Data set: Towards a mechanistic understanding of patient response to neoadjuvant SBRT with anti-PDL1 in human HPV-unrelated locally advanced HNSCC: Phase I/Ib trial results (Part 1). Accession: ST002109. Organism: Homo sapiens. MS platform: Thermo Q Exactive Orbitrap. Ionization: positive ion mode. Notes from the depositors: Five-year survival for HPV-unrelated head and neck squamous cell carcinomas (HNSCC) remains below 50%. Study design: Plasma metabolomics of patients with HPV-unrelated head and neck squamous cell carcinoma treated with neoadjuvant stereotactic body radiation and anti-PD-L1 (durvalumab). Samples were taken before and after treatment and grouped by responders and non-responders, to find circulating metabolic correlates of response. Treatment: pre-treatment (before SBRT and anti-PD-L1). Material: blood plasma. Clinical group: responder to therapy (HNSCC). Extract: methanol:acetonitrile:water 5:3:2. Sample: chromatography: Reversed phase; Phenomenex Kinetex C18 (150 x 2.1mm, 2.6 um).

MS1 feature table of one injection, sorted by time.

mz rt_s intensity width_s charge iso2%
125.096 105 7.7e4 5 - -
144.982 105 7.6e4 4 - -
143.997 105 6.6e4 2 - -
173.078 105 6.5e4 2 - -
111.541 105 5.9e4 3 - -
158.096 105 5.6e4 2 - -
75.101 105 4.7e4 3 - -
125.060 105 4.4e4 19 - -
391.108 105 4.3e4 3 - -
109.065 105 3.7e4 5 - -
182.985 105 3.5e5 3 - -
123.041 105 2.3e5 4 - -
98.513 105 2.1e5 3 - -
125.986 105 2.0e5 2 - -
151.035 105 1.8e5 3 - -
346.009 105 1.4e5 3 - -
190.071 105 1.3e5 5 - -
223.988 105 1.3e5 3 - -
97.992 105 1.2e5 3 - -
89.507 105 1.2e5 4 - -
171.034 105 1.2e5 3 - -
582.207 105 1.2e5 2 1 -
164.067 105 1.1e5 4 - -
69.046 105 1.1e5 4 - -
124.087 105 1.0e5 4 - -
508.188 105 9.9e4 2 1 -
434.169 105 9.3e4 2 - -
195.993 105 8.6e4 3 - -
215.016 105 8.4e4 2 - -
208.039 105 7.8e4 2 - -
139.988 105 7.8e4 3 - -
167.998 105 7.6e4 3 - -
169.977 105 7.5e4 3 - -
184.985 105 7.4e4 2 - -
118.032 105 7.3e4 3 - -
172.956 105 7.3e4 2 - -
156.102 105 7.1e4 3 - -
656.226 105 6.7e4 2 - -
241.104 105 6.2e4 3 - -
324.217 105 5.8e4 2 - -
240.180 105 5.6e4 4 - -
158.986 105 5.3e4 3 - -
121.065 105 4.9e4 3 - -
178.991 105 4.8e4 2 - -
190.993 105 4.6e4 2 - -
111.522 105 3.9e4 3 - -
213.983 105 3.7e4 1 - -
160.097 105 2.9e4 1 - -
432.280 105 3.2e5 1 - -
102.536 105 1.8e5 3 - -
153.091 105 1.6e5 3 - -
112.018 105 1.6e5 4 - -
173.081 105 1.5e5 2 - -
155.107 105 1.4e5 5 - -
137.096 105 1.2e5 3 - -
159.084 105 1.1e5 4 - -
95.044 105 1.1e5 4 - -
503.891 105 1.0e5 2 - -
127.075 105 9.6e4 4 - -
135.102 105 9.0e4 2 - -
109.023 105 8.7e4 3 - -
167.107 105 8.3e4 4 - -
173.117 105 7.2e4 3 - -
97.065 105 6.2e4 4 - -
137.060 105 6.2e4 5 - -
73.533 105 6.1e4 3 - -
196.017 105 5.8e4 3 - -
109.522 105 5.5e4 3 - -
161.057 105 5.0e4 1 - -
191.128 105 5.0e4 2 - -
177.102 105 4.9e4 1 - -
104.031 105 4.8e4 3 - -
185.117 105 4.4e4 2 - -
190.050 105 4.0e4 2 - -
125.038 105 3.7e4 3 - -
190.107 105 3.7e4 3 - -
150.055 105 3.0e4 3 - -
223.154 106 3.0e5 2 - -
213.112 106 1.7e5 2 - -
824.322 106 1.4e5 1 - -
769.367 106 1.4e5 2 - -
476.306 106 1.2e5 1 - -
110.522 106 9.1e4 3 - -
132.044 106 7.0e4 1 - -
119.086 106 4.3e4 3 - -
85.068 106 3.7e4 2 - -
202.053 106 2.3e5 1 - -
160.133 106 1.6e5 2 - -
177.091 106 6.6e4 1 - -
82.639 106 3.7e4 4 - -
267.180 106 2.5e5 1 - -
197.128 106 1.7e5 1 - -
201.112 106 8.7e4 1 - -
183.102 106 8.3e4 4 - -
195.102 106 6.8e4 3 - -
829.694 107 3.2e5 2 - -
664.158 107 2.6e5 1 - -
340.259 107 2.5e5 2 - -
141.091 107 2.3e5 6 - -
829.444 107 2.1e5 1 2 -
231.123 107 1.7e5 2 - -
195.088 107 1.5e5 5 - -
80.050 107 1.3e5 5 - -
171.102 107 1.2e5 2 - -
85.085 107 1.0e5 4 - -
243.063 107 3.4e5 2 - -
163.057 107 3.2e5 2 - -
241.203 107 3.1e5 2 - -
224.080 107 2.9e5 1 - -
447.153 107 2.4e5 2 - -
431.189 107 2.2e5 1 - -
663.758 107 1.8e5 2 - -
171.138 107 1.7e5 2 - -
180.065 107 1.6e5 2 - -
759.942 108 3.4e5 4 - -
292.102 108 2.1e5 3 - -
144.066 108 2.8e5 4 - -
366.139 108 2.2e5 2 - -
121.029 108 1.7e5 3 - -
204.087 108 1.6e5 1 - -
159.117 109 2.0e5 3 - -
204.123 109 1.3e5 2 - -
218.211 109 2.8e5 3 - -
421.147 109 1.9e5 2 - -
381.154 109 1.8e5 2 - -
213.142 109 2.9e5 4 - -
239.091 109 2.8e5 3 - -
219.101 109 1.1e5 2 - -
85.066 110 3.0e5 3 - -
201.112 110 2.5e5 3 - -
435.126 110 2.0e5 2 - -
151.075 110 1.7e5 6 - -
89.507 110 1.7e5 5 - -
241.104 110 1.3e5 1 - -
182.985 110 2.2e5 5 - -
172.133 110 2.1e5 3 - -
156.991 110 1.9e5 8 - -
589.793 110 1.8e5 4 - -
102.536 110 1.7e5 3 - -
219.123 110 1.7e5 5 - -
123.041 110 1.5e5 7 - -
164.067 110 1.3e5 2 - -
223.988 110 1.3e5 10 - -
185.165 110 1.3e5 3 - -
227.154 110 1.2e5 3 - -
572.766 110 1.1e5 3 - -
110.522 110 1.1e5 3 - -
139.018 110 3.5e5 4 - -
137.096 110 3.4e5 2 - -
280.175 110 3.4e5 2 - -
155.107 110 2.0e5 3 - -
112.018 110 1.9e5 9 - -
81.521 110 1.9e5 4 - -
199.096 110 1.2e5 2 - -
183.102 110 1.0e5 3 - -
73.533 110 8.3e4 6 - -
143.070 110 8.0e4 5 - -
125.096 111 2.2e5 3 - -
113.071 111 1.8e5 8 - -
109.102 111 1.7e5 5 - -
171.102 111 1.6e5 4 - -
124.087 111 1.4e5 1 - -
72.082 111 1.3e5 7 - -
193.122 111 1.2e5 4 - -
132.531 111 1.2e5 8 - -
189.112 111 1.2e5 2 - -
116.107 111 1.1e5 6 - -
211.133 111 8.4e4 7 - -
139.050 111 8.3e4 5 - -
112.076 111 7.4e4 3 - -
124.039 111 3.2e5 15 - -
268.104 111 2.5e5 20 - -
304.175 111 2.3e5 3 - -
330.084 111 1.9e5 4 - -
181.086 111 1.9e5 3 - -
185.059 111 1.8e5 2 - -
86.061 111 1.6e5 5 - -
102.092 111 1.6e5 5 - -
555.176 111 1.5e5 8 - -
143.107 111 1.5e5 2 - -
165.031 111 1.5e5 6 - -
81.071 111 1.5e5 2 - -
146.060 111 1.4e5 6 - -
114.055 111 1.3e5 7 - -
115.039 111 1.3e5 4 - -
127.112 111 1.2e5 3 - -
116.053 111 1.1e5 4 - -
90.092 111 1.1e5 4 - -
166.086 111 1.0e5 5 - -
312.112 111 1.0e5 3 - -
99.056 111 9.1e4 5 - -
95.086 111 9.1e4 3 - -
480.157 111 8.3e4 7 - -
151.112 111 3.5e5 2 - -
169.122 111 2.7e5 3 - -
144.982 111 2.5e5 13 - -
628.194 111 2.3e5 8 1 42
82.066 111 2.2e5 3 - -
277.102 111 2.2e5 4 - -
143.034 111 2.1e5 6 - -
328.061 111 1.7e5 2 - -
133.101 111 1.6e5 3 - -
389.112 111 1.5e5 4 - -
251.185 111 1.4e5 3 - -
213.373 111 1.4e5 3 - -
216.904 111 1.3e5 3 - -
464.191 111 1.3e5 3 - -
135.080 111 1.3e5 3 - -
231.159 111 1.3e5 2 - -
136.076 111 1.2e5 5 - -
226.039 111 1.2e5 2 - -
199.180 111 9.9e4 5 - -
125.071 111 8.6e4 6 - -
124.076 112 2.9e5 2 - -
279.159 112 2.1e5 9 - -
96.081 112 1.8e5 2 - -
521.189 112 1.7e5 2 - -
123.117 112 1.4e5 3 - -
75.056 112 1.3e5 6 - -
171.076 112 1.2e5 7 - -
373.098 112 1.1e5 11 - -
188.092 112 9.8e4 2 - -
240.180 112 7.8e4 6 - -
102.067 112 2.6e5 12 - -
227.128 112 1.7e5 3 - -
283.263 112 1.2e5 7 - -
380.256 112 1.1e5 6 - -
371.111 112 1.9e5 2 - -
190.071 112 1.8e5 6 - -
102.055 112 1.6e5 5 - -
209.117 112 1.4e5 5 - -
291.195 112 8.0e4 4 - -
198.149 112 6.5e4 6 - -
95.044 112 5.7e4 5 - -
315.134 112 5.5e4 1 - -
246.243 113 3.3e5 3 - -
568.340 113 3.0e5 7 - -
328.084 113 2.4e5 4 - -
556.174 113 1.4e5 6 - -
69.046 113 1.2e5 7 - -
519.139 113 9.9e4 3 - -
267.120 113 6.9e4 1 - -
208.073 113 1.2e5 2 - -
82.639 113 1.1e5 3 - -
464.131 113 8.1e4 8 - -
309.206 113 6.2e4 4 - -
98.985 113 1.6e5 5 - -
167.107 113 1.5e5 6 - -
508.376 113 8.5e4 7 - -
326.209 113 8.2e4 2 - -
446.120 113 4.6e4 6 - -
247.154 114 2.7e5 2 - -
585.270 114 2.4e5 3 1 -
115.087 114 1.4e5 4 - -
207.102 114 1.3e5 4 - -
176.071 114 1.3e5 4 - -
225.112 114 1.3e5 3 - -
103.051 114 9.3e4 10 - -
309.227 114 6.9e4 3 - -
112.051 114 5.5e4 4 - -
494.324 114 3.3e5 7 1 -
163.133 114 3.1e5 4 - -
139.112 114 2.8e5 4 - -
345.227 114 1.8e5 4 - -
269.136 114 1.4e5 2 - -
199.169 114 1.1e5 4 - -
367.209 114 9.7e4 3 - -
89.060 114 9.3e4 5 - -
123.049 114 9.1e4 2 - -
287.149 114 7.1e4 5 - -
111.522 114 6.5e4 2 - -
583.208 114 6.2e4 5 - -
478.293 114 4.8e4 7 - -
212.201 114 4.5e4 2 - -
308.207 114 2.7e5 2 - -
131.534 114 2.7e5 7 - -
327.216 114 2.5e5 5 - -
268.191 114 2.2e5 2 - -
259.094 114 1.7e5 2 - -
81.046 114 1.5e5 12 - -
355.070 114 1.4e5 8 - -
85.085 114 1.3e5 10 - -
282.170 114 1.3e5 2 - -
429.152 114 1.3e5 3 - -
140.011 114 1.3e5 7 - -
157.122 114 1.1e5 4 - -
139.988 114 1.1e5 5 - -
121.101 114 9.5e4 4 - -
107.071 114 9.1e4 4 - -
255.232 114 8.7e4 6 - -
211.169 114 7.6e4 7 - -
212.164 114 7.0e4 4 - -
187.134 114 6.7e4 8 - -
127.076 114 6.6e4 4 - -
119.086 114 6.3e4 6 - -
73.048 114 6.2e4 2 - -
482.324 114 5.9e4 4 - -
390.285 114 5.9e4 4 - -
702.213 114 5.7e4 4 - -
161.096 114 5.7e4 2 - -
382.271 114 5.5e4 5 - -
504.308 114 5.3e4 4 - -
167.999 114 5.3e4 2 - -
281.138 114 4.5e4 2 - -
222.149 115 3.2e5 2 - -
163.075 115 2.6e5 3 - -
110.522 115 9.1e4 2 - -
144.102 115 7.0e4 4 - -
184.986 115 5.2e4 6 - -
246.170 115 4.7e4 2 - -
155.047 115 1.2e5 2 - -
177.127 115 8.9e4 3 - -
706.587 115 8.3e4 8 - -
149.060 115 8.0e4 4 - -
130.159 115 6.1e4 8 - -
100.040 115 5.6e4 5 - -
89.069 115 5.6e4 8 - -
263.149 115 4.5e4 2 - -
181.014 115 4.4e4 3 - -
878.499 115 2.5e5 3 1 -
363.216 115 2.0e5 2 - -
220.583 115 1.9e5 2 - -
328.248 115 1.4e5 3 - -
111.520 115 1.1e5 9 - -
111.117 115 1.1e5 2 - -
195.088 115 9.9e4 8 - -
405.149 115 9.3e4 2 - -
456.317 115 8.7e4 3 - -
288.160 115 5.8e4 3 - -
111.092 115 5.6e4 5 - -
367.194 115 5.3e4 2 - -
237.112 115 4.8e4 3 - -
236.149 115 4.4e4 3 - -
129.128 116 2.1e5 3 - -
142.123 116 2.0e5 3 - -
743.346 116 1.9e5 2 - -
811.667 116 1.7e5 7 1 -
738.390 116 1.3e5 2 - -
130.065 116 1.2e5 2 - -
415.105 116 1.2e5 2 - -
480.345 116 8.6e4 8 - -
417.105 116 8.5e4 2 - -
325.164 116 7.6e4 3 - -
225.160 116 6.8e4 2 - -
500.343 116 6.4e4 2 - -
593.157 116 5.3e4 5 - -
299.062 116 4.9e4 6 - -
190.086 116 1.9e5 2 - -
243.159 116 1.5e5 3 - -
856.516 116 1.5e5 3 - -
412.290 116 1.1e5 3 - -
468.309 116 9.0e4 5 - -
163.112 116 8.0e4 5 - -
69.071 116 7.8e4 2 - -
706.537 116 7.8e4 3 - -
200.165 116 6.7e4 2 - -
744.553 116 6.6e4 5 - -
562.249 116 6.1e4 3 - -
264.090 116 6.1e4 4 - -
139.050 116 5.5e4 5 - -
112.076 116 4.4e4 3 - -
675.543 116 2.1e5 8 1 -
785.649 116 2.0e5 7 1 -
689.559 116 1.8e5 8 - -
813.683 116 1.6e5 7 - -
542.323 116 1.2e5 6 1 -
763.595 116 1.2e5 9 - -
482.360 116 1.0e5 5 - -
146.980 116 9.9e4 13 - -
223.133 116 9.6e4 3 - -
261.170 116 9.4e4 3 - -
117.070 116 8.5e4 4 - -
195.138 116 7.2e4 5 - -
185.077 116 6.4e4 8 - -
199.133 116 6.1e4 4 - -
281.247 116 5.2e4 5 - -
181.072 116 4.5e4 4 - -
171.149 117 3.6e5 4 - -
226.180 117 3.5e5 3 1 -
244.191 117 3.2e5 3 - -
729.590 117 2.5e5 10 - -
811.604 117 2.1e5 9 - -
536.270 117 1.9e5 3 - -
226.217 117 1.2e5 3 - -
510.356 117 1.2e5 8 - -
776.607 117 1.0e5 9 - -
582.207 117 9.9e4 7 - -
835.603 117 9.8e4 8 - -
480.308 117 6.9e4 6 - -
790.559 117 6.2e4 7 - -
330.264 117 5.6e4 1 - -
392.228 117 5.2e4 4 - -
347.207 117 4.8e4 4 - -
172.133 117 4.3e4 4 - -
124.076 117 4.2e4 3 - -
173.078 117 3.9e4 5 - -
787.663 117 6.0e4 8 - -
296.146 118 6.0e4 7 - -
457.183 118 1.8e5 3 - -
105.043 118 1.5e5 16 - -
